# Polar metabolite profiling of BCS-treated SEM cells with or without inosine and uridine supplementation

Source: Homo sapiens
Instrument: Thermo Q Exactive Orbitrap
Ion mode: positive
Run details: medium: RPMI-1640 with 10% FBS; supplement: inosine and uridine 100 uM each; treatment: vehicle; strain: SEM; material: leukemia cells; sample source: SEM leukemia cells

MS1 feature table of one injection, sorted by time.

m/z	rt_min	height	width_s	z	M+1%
185.092	15.53	1.3e5	5	-	-
476.306	15.53	3.0e4	44	-	-
711.935	15.55	3.8e4	10	-	-
712.077	15.61	4.0e4	38	-	-
798.997	15.65	5.6e4	31	1	40
116.045	15.65	4.6e4	51	-	-
247.088	15.67	3.7e4	55	-	-
134.056	15.74	4.8e4	51	-	-
119.082	15.78	3.1e4	43	-	-
570.457	15.80	3.0e4	31	-	-
621.067	15.82	3.9e4	9	-	-
254.084	15.84	3.4e4	38	-	-
993.304	15.84	3.1e4	7	-	-
712.077	15.88	4.6e4	15	-	-
234.061	15.92	3.0e4	102	-	-
242.211	15.94	2.9e4	86	-	-
712.220	16.00	7.6e4	18	-	-
179.990	16.02	2.8e4	86	-	-
706.082	16.06	4.7e4	20	-	-
828.590	16.06	4.5e4	29	-	-
230.027	16.06	3.7e4	144	-	-
337.329	16.06	3.2e4	10	-	-
461.206	16.06	3.0e4	20	-	-
219.057	16.06	3.0e4	125	-	-
195.138	16.06	2.9e4	54	-	-
202.997	16.08	5.2e4	240	-	-
247.088	16.08	3.6e4	17	-	-
993.305	16.08	3.0e4	11	-	-
177.039	16.10	3.1e4	90	-	-
993.507	16.14	4.0e4	39	-	-
257.149	16.14	3.0e4	12	-	-
343.295	16.14	2.9e4	132	-	-
617.947	16.16	6.3e4	92	-	-
712.362	16.16	5.5e4	15	-	-
182.081	16.18	3.2e4	37	-	-
405.199	16.18	3.0e4	54	-	-
154.123	16.18	2.9e4	51	-	-
280.100	16.22	3.2e4	57	-	-
206.089	16.22	3.0e4	50	-	-
247.093	16.24	1.5e5	9	-	-
249.108	16.24	1.2e5	9	-	-
176.103	16.24	1.2e5	42	-	-
231.097	16.24	4.0e4	12	-	-
269.211	16.24	3.1e4	108	-	-
143.082	16.24	3.1e4	54	-	-
254.211	16.24	3.0e4	95	-	-
310.310	16.27	3.3e4	88	-	-
396.915	16.29	5.8e4	196	-	-
216.159	16.29	3.5e4	83	-	-
132.089	16.29	3.0e4	17	-	-
311.945	16.31	4.7e4	119	-	-
232.093	16.31	4.5e4	136	-	-
712.077	16.31	3.8e4	10	-	-
706.082	16.31	3.8e4	11	-	-
170.081	16.31	3.5e4	142	-	-
152.057	16.33	3.4e4	160	-	-
212.105	16.33	3.3e4	13	-	-
233.077	16.33	3.3e4	153	-	-
175.148	16.35	5.0e4	171	-	-
222.149	16.35	3.9e4	128	-	-
223.097	16.35	3.4e4	103	-	-
185.027	16.35	3.0e4	34	-	-
256.227	16.37	4.1e4	150	-	-
706.225	16.37	3.7e4	22	-	-
282.279	16.37	3.5e4	76	-	-
234.185	16.37	3.4e4	83	-	-
368.315	16.37	2.9e4	54	-	-
261.121	16.39	6.5e4	122	-	-
180.175	16.39	3.6e4	138	-	-
238.089	16.39	3.2e4	100	-	-
212.106	16.41	3.4e4	13	-	-
260.185	16.41	3.0e4	17	-	-
278.211	16.43	3.7e4	152	-	-
262.143	16.45	3.6e4	70	-	-
712.364	16.47	5.7e4	12	-	-
179.107	16.47	3.0e4	42	-	-
140.071	16.47	2.9e4	10	-	-
112.076	16.49	3.1e4	191	-	-
706.081	16.49	3.0e4	9	-	-
158.913	16.49	3.0e4	55	-	-
993.505	16.51	3.2e4	12	-	-
239.128	16.51	3.0e4	51	-	-
210.185	16.51	3.0e4	60	-	-
257.149	16.53	3.1e4	10	-	-
139.112	16.55	3.1e4	84	-	-
164.103	16.63	1.9e5	54	-	-
272.185	16.63	3.3e4	114	-	-
353.916	16.65	2.9e4	70	-	-
827.755	16.67	3.8e4	15	-	-
300.976	16.69	3.0e4	18	-	-
618.198	16.69	3.0e4	42	-	-
119.086	16.73	1.9e5	17	-	-
145.061	16.73	3.3e4	56	-	-
621.067	16.73	3.1e4	15	-	-
163.071	16.84	4.3e5	31	-	-
993.706	16.94	3.0e4	7	-	-
346.982	16.96	3.3e4	105	-	-
166.090	17.02	5.3e4	36	-	-
193.095	17.02	3.0e4	9	-	-
166.071	17.18	4.4e4	11	-	-
712.219	17.20	3.6e4	7	-	-
119.086	17.27	2.1e5	31	-	-
706.081	17.29	3.2e4	14	-	-
